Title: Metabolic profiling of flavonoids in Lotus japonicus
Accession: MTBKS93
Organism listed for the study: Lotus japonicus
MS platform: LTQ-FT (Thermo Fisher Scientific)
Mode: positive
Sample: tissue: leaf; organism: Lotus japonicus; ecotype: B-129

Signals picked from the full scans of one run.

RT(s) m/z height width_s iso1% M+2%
1862 680.160 8.6e3 6 120 -
1862 364.607 8.6e3 9 - -
1862 449.108 8.5e3 8 - -
1863 814.987 2.5e4 17 25 86
1863 1109.281 2.1e4 7 91 -
1863 249.206 1.9e4 29 - -
1863 758.164 1.2e4 6 60 -
1863 727.256 7.6e3 11 51 -
1864 818.981 1.4e4 15 - -
1864 1335.480 1.3e4 9 - -
1864 765.164 1.2e4 10 - -
1864 297.581 1.1e4 10 58 -
1864 872.281 9.8e3 16 - -
1864 374.592 9.8e3 9 58 -
1864 737.698 9.1e3 9 102 -
1864 1043.258 7.7e3 6 97 -
1865 364.102 2.5e4 9 - -
1865 754.167 2.5e4 7 76 -
1865 374.595 2.0e4 10 23 -
1865 433.106 1.9e4 9 25 -
1865 859.250 1.3e4 7 32 -
1865 496.944 1.2e4 9 84 -
1865 242.736 9.4e3 9 - -
1865 422.127 8.0e3 10 28 -
1865 216.557 7.9e3 9 - -
1866 744.912 1.5e4 7 70 -
1866 1173.513 8.9e3 10 104 -
1867 308.000 1.9e4 31 15 105
1867 804.205 1.3e4 9 77 -
1867 1336.485 9.8e3 8 - -
1867 424.609 8.0e3 13 - -
1868 421.623 1.4e4 10 - -
1868 281.088 7.7e3 9 44 -
1869 432.619 1.3e4 9 42 -
1870 557.198 9.3e3 13 - -
1870 1137.399 7.8e3 6 - -
1871 406.237 7.9e3 4 - -
1873 404.228 1.2e4 9 - -
1873 799.408 8.5e3 6 - -
1875 409.183 9.6e3 10 32 -
